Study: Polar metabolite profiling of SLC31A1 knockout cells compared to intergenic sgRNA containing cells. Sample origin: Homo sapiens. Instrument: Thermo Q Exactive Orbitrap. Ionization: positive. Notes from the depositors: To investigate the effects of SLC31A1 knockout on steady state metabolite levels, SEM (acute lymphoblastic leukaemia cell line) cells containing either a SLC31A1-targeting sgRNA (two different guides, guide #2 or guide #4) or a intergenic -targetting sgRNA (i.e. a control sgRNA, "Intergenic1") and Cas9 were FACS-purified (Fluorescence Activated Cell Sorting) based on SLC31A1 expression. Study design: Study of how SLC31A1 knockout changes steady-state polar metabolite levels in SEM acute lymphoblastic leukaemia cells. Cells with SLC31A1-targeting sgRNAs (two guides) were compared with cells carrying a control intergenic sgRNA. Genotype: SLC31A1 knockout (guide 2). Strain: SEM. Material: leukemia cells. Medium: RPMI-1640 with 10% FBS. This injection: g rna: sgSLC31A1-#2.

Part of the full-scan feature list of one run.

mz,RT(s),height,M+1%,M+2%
146.980,578,4.6e5,-,-
227.114,578,3.6e5,-,-
215.066,578,3.1e5,-,-
333.176,578,2.1e5,-,-
248.124,578,1.6e5,-,-
391.193,578,1.6e5,-,-
301.053,578,1.4e5,-,-
154.086,578,1.2e5,-,-
118.050,578,1.1e5,-,-
259.042,579,2.7e5,-,-
261.121,579,2.3e5,-,-
243.965,579,2.0e5,-,-
182.045,579,1.8e5,-,-
377.050,579,1.7e5,-,-
211.019,579,1.3e5,-,-
178.071,579,1.1e5,-,-
275.016,579,1.0e5,-,-
310.049,579,9.7e4,-,-
274.055,580,2.1e5,-,-
537.041,580,1.7e5,-,-
176.092,580,1.3e5,-,-
120.044,580,1.1e5,-,-
262.092,580,1.1e5,-,-
126.055,580,1.1e5,-,-
307.113,582,2.2e5,-,-
175.071,582,1.4e5,-,-
291.068,582,9.8e4,-,-
298.096,583,1.0e6,-,-
250.051,583,7.0e5,-,-
79.043,583,3.5e5,-,-
238.045,583,3.1e5,-,-
98.983,583,2.9e5,-,-
117.066,583,1.9e5,-,-
384.114,583,1.8e5,-,-
150.076,583,1.3e5,-,-
218.066,583,1.2e5,-,-
144.048,584,3.3e5,-,-
246.156,584,2.1e5,-,-
100.039,584,2.0e5,-,-
198.112,584,1.7e5,-,-
95.060,585,3.0e5,-,-
247.140,585,1.8e5,-,-
363.187,586,3.1e5,-,-
279.159,586,2.7e5,-,-
122.071,587,4.7e5,-,-
100.112,587,1.7e5,-,-
538.134,588,4.8e5,-,-
184.110,588,4.5e5,-,-
90.091,588,3.2e5,-,-
71.071,588,2.8e5,-,-
341.028,588,2.8e5,-,-
131.047,588,2.7e5,-,-
130.089,588,2.5e5,-,-
166.026,590,8.8e5,-,-
399.074,590,7.8e5,-,-
202.977,590,5.0e5,-,-
317.083,590,4.5e5,-,-
327.008,590,4.0e5,-,-
353.107,590,3.2e5,-,-
131.034,591,8.5e5,-,-
187.080,591,7.2e5,-,-
366.023,591,4.5e5,-,-
132.054,591,4.3e5,-,-
85.028,591,4.2e5,-,-
191.164,591,3.6e5,-,-
329.005,591,3.3e5,-,-
375.090,591,3.2e5,-,-
516.152,591,3.0e5,-,-
130.011,591,2.5e5,-,-
284.032,592,1.1e6,-,-
71.073,592,7.8e5,-,-
166.062,592,7.3e5,-,-
80.973,592,6.8e5,-,-
202.180,592,5.1e5,-,-
107.065,592,2.5e5,-,-
184.101,593,1.1e6,-,-
184.092,593,8.4e5,-,-
353.095,593,6.9e5,-,-
392.287,593,5.8e5,-,-
89.055,593,3.5e5,-,-
487.072,593,2.9e5,-,-
184.048,594,9.2e5,-,-
178.122,594,3.1e5,-,-
148.109,594,2.9e5,-,-
176.055,595,4.3e5,-,-
148.013,595,4.0e5,-,-
135.102,595,3.3e5,-,-
335.081,595,3.0e5,-,-
220.082,597,8.8e5,-,-
262.065,597,3.4e5,-,-
132.077,597,2.3e5,-,-
101.071,597,2.3e5,-,-
710.116,598,6.0e5,-,-
184.118,599,3.2e5,-,-
212.105,600,3.5e5,-,-
184.967,600,3.3e5,-,-
602.027,600,1.9e5,-,-
126.022,600,1.6e5,-,-
160.097,600,1.3e5,-,-
184.010,601,8.5e5,-,-
92.046,601,3.3e5,-,-
187.126,601,2.8e5,-,-
184.106,601,2.4e5,-,-
691.137,601,2.2e5,-,-
266.115,601,1.4e5,-,-
134.045,602,1.1e6,-,-
716.156,602,5.0e5,-,-
144.066,602,4.3e5,-,-
88.039,602,3.3e5,-,-
376.026,602,2.8e5,-,-
273.000,602,2.0e5,-,-
965.099,602,1.4e5,-,-
115.095,602,9.7e4,-,-
306.075,603,6.0e5,-,-
132.065,603,3.0e5,-,-
530.055,603,2.6e5,-,-
81.045,603,2.3e5,-,-
430.039,603,2.0e5,-,-
280.102,603,1.6e5,-,-
262.092,603,1.1e5,-,-
140.011,605,1.1e6,-,-
250.998,605,4.6e5,-,-
164.055,605,2.7e5,-,-
190.071,605,2.5e5,-,-
214.071,605,2.3e5,-,-
258.984,605,1.8e5,-,-
124.087,606,8.1e5,-,-
398.082,606,7.8e5,14,-
212.084,606,4.1e5,-,-
212.105,606,3.1e5,-,-
543.026,606,2.0e5,-,-
416.053,606,1.7e5,-,-
126.055,606,1.7e5,-,-
321.093,606,1.4e5,-,-
195.003,607,9.8e5,-,-
378.068,607,3.2e5,-,-
184.101,607,3.2e5,-,-
383.217,607,2.7e5,-,-
166.063,607,2.6e5,-,-
184.053,607,2.4e5,-,-
133.061,607,2.4e5,-,-
308.097,607,2.2e5,-,-
506.014,607,2.2e5,-,-
232.081,607,2.0e5,-,-
216.985,607,2.0e5,-,-
212.179,607,1.4e5,-,-
251.047,607,1.3e5,-,-
110.057,607,1.0e5,-,-
450.018,608,4.3e5,-,-
272.980,608,2.5e5,-,-
400.243,608,2.2e5,-,-
176.962,608,2.0e5,-,-
491.032,608,1.5e5,-,-
549.034,608,1.1e5,-,-
212.105,609,3.9e5,-,-
445.977,609,2.1e5,-,-
214.035,609,1.4e5,-,-
125.107,609,1.3e5,-,-
639.124,609,1.1e5,-,-
118.065,609,9.9e4,-,-
85.048,609,9.6e4,-,-
293.098,610,4.4e5,-,-
348.070,610,3.9e5,-,-
100.039,610,1.9e5,-,-
261.072,610,1.2e5,-,-
171.109,610,1.1e5,-,-
167.081,610,9.6e4,-,-
321.053,612,1.0e6,-,-
271.103,612,3.4e5,-,-
301.053,612,2.6e5,-,-
448.047,612,2.0e5,-,-
148.066,612,1.4e5,-,-
74.023,612,1.3e5,-,-
129.066,612,1.3e5,-,-
760.581,612,1.1e5,-,-
405.199,612,1.0e5,-,-
164.085,612,9.5e4,-,-
136.062,613,8.0e5,-,-
134.081,613,1.4e5,-,-
310.113,613,1.3e5,-,-
72.044,614,1.7e5,-,-
148.054,614,1.4e5,-,-
117.066,614,1.4e5,-,-
310.049,614,1.2e5,-,-
270.045,615,3.0e5,-,-
275.134,615,2.9e5,-,-
322.057,615,2.2e5,-,-
303.177,615,1.3e5,-,-
210.035,615,1.3e5,-,-
405.009,615,1.2e5,-,-
243.965,615,1.1e5,-,-
273.119,615,1.1e5,-,-
112.112,615,1.1e5,-,-
225.123,615,1.1e5,-,-
212.043,615,9.6e4,-,-
190.107,616,9.2e5,-,-
129.139,616,3.2e5,-,-
188.052,616,3.1e5,-,-
166.085,616,1.2e5,-,-
124.041,616,1.1e5,-,-
625.113,616,1.0e5,-,-
296.064,617,8.3e5,-,-
205.082,617,4.2e5,-,-
652.051,617,1.9e5,-,-
244.048,617,1.7e5,-,-
420.318,617,1.7e5,-,-
111.055,617,1.1e5,-,-
160.181,617,1.1e5,-,-
631.072,617,1.0e5,-,-
377.158,617,9.7e4,-,-
680.478,618,2.1e5,-,-
72.044,618,2.0e5,-,-
757.086,618,1.9e5,51,-
212.081,618,1.3e5,-,-
269.048,618,1.0e5,-,-
167.045,618,9.9e4,-,-
204.087,620,7.4e5,-,-
138.055,620,4.8e5,-,-
263.087,620,4.7e5,-,-
170.096,620,2.1e5,-,-
252.048,620,1.4e5,-,-
274.092,620,1.4e5,-,-
292.103,620,1.1e5,-,-
191.111,620,9.6e4,-,-
166.064,621,4.8e5,-,-
630.070,621,4.0e5,-,-
167.068,621,2.8e5,-,-
257.149,621,2.0e5,-,-
324.059,621,1.7e5,-,-
112.050,621,9.7e4,-,-
178.071,622,1.6e5,-,-
615.153,622,1.6e5,-,-
275.092,622,1.4e5,-,-
320.108,622,9.5e4,-,-
345.050,622,9.5e4,-,-
185.056,623,4.6e5,-,-
663.452,623,2.2e5,-,-
166.016,623,1.7e5,-,-
282.059,623,1.2e5,-,-
492.008,623,9.6e4,-,-
245.077,624,4.0e5,-,-
200.056,624,2.9e5,-,-
74.060,624,1.3e5,-,-
165.114,625,1.2e5,-,-
144.982,627,1.1e6,9,-
244.081,627,5.6e5,-,-
233.066,627,3.1e5,-,-
212.056,627,2.7e5,-,-
255.009,627,2.4e5,-,-
174.998,627,2.0e5,-,-
215.066,627,1.4e5,-,-
238.092,627,1.3e5,-,-
194.045,627,1.2e5,-,-
242.066,628,3.9e5,-,-
215.055,628,3.2e5,-,-
307.063,628,2.5e5,-,-
222.051,628,1.4e5,-,-
347.097,628,1.3e5,-,-
230.140,628,1.3e5,-,-
156.987,628,1.1e5,-,-
262.151,628,1.1e5,-,-
255.048,628,1.0e5,-,-
256.030,628,9.9e4,-,-
195.122,628,9.4e4,-,-
276.119,629,3.3e5,-,-
142.050,629,2.2e5,-,-
294.082,629,2.0e5,-,-
235.056,629,1.8e5,-,-
182.045,629,1.5e5,-,-
236.998,629,1.4e5,-,-
224.055,629,1.1e5,-,-
324.092,629,1.0e5,-,-
208.081,629,1.0e5,-,-
231.048,629,9.9e4,-,-
365.206,630,2.2e5,-,-
174.040,630,1.5e5,-,-
167.034,630,1.4e5,-,-
233.077,630,1.1e5,-,-
403.084,630,1.1e5,-,-
414.977,630,9.9e4,-,-
252.159,630,9.8e4,-,-
275.087,631,1.0e6,12,-
134.118,631,1.0e6,-,-
136.061,631,5.2e5,-,-
146.980,631,5.0e5,-,-
289.053,631,2.4e5,-,-
365.068,631,2.4e5,-,-
349.054,631,1.8e5,-,-
277.139,631,1.4e5,-,-
296.097,631,1.4e5,-,-
335.058,631,9.9e4,-,-
304.066,631,9.4e4,-,-
233.027,632,8.0e5,-,-
210.061,632,7.5e5,-,-
206.066,632,3.1e5,-,-
224.076,632,2.8e5,-,-
191.066,632,2.5e5,-,-
235.092,632,2.2e5,-,-
170.045,632,1.9e5,-,-
312.092,632,1.5e5,-,-
137.046,632,1.4e5,-,-
347.167,632,1.3e5,-,-
257.077,632,1.3e5,-,-
247.045,632,1.3e5,-,-
99.055,632,1.2e5,-,-
183.029,632,1.0e5,-,-
215.016,632,1.0e5,-,-
241.031,634,4.2e5,-,-
248.076,634,4.2e5,-,-
254.087,634,3.7e5,-,-
218.066,634,3.0e5,-,-
272.076,634,2.8e5,-,-
275.037,634,2.8e5,-,-
202.071,634,1.6e5,-,-
270.060,634,1.5e5,-,-
304.045,634,1.5e5,-,-
297.060,634,1.2e5,-,-
269.027,634,1.2e5,-,-
192.050,635,5.7e5,-,-
232.140,635,2.3e5,-,-
264.071,635,2.3e5,-,-
187.071,635,2.1e5,-,-
189.123,635,1.2e5,-,-
185.092,635,1.0e5,-,-
337.087,635,9.8e4,-,-
284.097,636,4.9e5,-,-
271.027,636,2.3e5,-,-
251.041,636,2.2e5,-,-
186.040,636,1.9e5,-,-
431.079,636,1.4e5,-,-
290.087,636,1.4e5,-,-
248.042,636,1.3e5,-,-
830.423,636,1.3e5,-,-
232.045,636,1.2e5,-,-
664.456,636,1.1e5,-,-
332.097,636,1.0e5,-,-
342.102,636,1.0e5,-,-
300.071,636,1.0e5,-,-
209.003,637,4.8e5,-,-
184.008,637,2.1e5,-,-
226.056,637,1.8e5,-,-
112.039,637,1.7e5,-,-
291.082,637,1.6e5,-,-
142.026,637,1.6e5,-,-
482.996,637,1.3e5,-,-
187.021,637,1.1e5,-,-
274.975,637,1.1e5,-,-
461.015,637,1.1e5,-,-
219.050,637,1.1e5,-,-
268.103,637,1.0e5,-,-
461.000,637,9.9e4,-,-
246.985,638,2.7e5,-,-
262.103,638,2.0e5,-,-
293.097,638,1.7e5,-,-
439.020,638,1.7e5,-,-
252.992,638,1.6e5,-,-
244.045,639,5.3e5,-,-
224.977,639,1.1e5,-,-
251.047,639,9.8e4,-,-
266.027,641,1.5e5,-,-
262.144,641,1.0e5,-,-
217.082,641,1.0e5,-,-
221.077,642,4.3e5,-,-
266.087,642,3.7e5,-,-
136.062,642,3.6e5,-,-
347.058,642,1.9e5,-,-
184.141,642,1.2e5,-,-
314.108,643,5.6e5,14,-
259.042,643,1.9e5,-,-
140.034,644,2.9e5,-,-
338.076,644,1.5e5,-,-
830.673,644,1.1e5,-,-
155.082,644,1.1e5,-,-
183.040,644,9.8e4,-,-
391.086,645,1.4e5,-,-
172.024,646,5.0e5,-,-
143.045,646,2.1e5,-,-
146.045,646,2.0e5,-,-
237.080,646,1.1e5,-,-
712.005,648,2.3e5,-,-
290.146,648,2.1e5,-,-
145.061,648,1.0e5,-,-
150.998,649,4.5e5,-,-
198.040,649,4.4e5,-,-
299.087,649,2.4e5,-,-
357.055,649,1.2e5,-,-
422.975,649,1.2e5,-,-
664.606,649,1.1e5,-,-
165.051,649,1.0e5,-,-
766.544,649,1.0e5,-,-
302.087,649,9.8e4,-,-
335.073,650,3.8e5,-,-
317.047,650,3.5e5,-,-
184.066,650,2.8e5,-,-
222.982,650,2.6e5,-,-
161.056,650,1.3e5,-,-
353.048,650,1.0e5,-,-
124.040,650,9.6e4,-,-
712.077,651,3.1e5,-,-
618.573,651,3.0e5,-,-
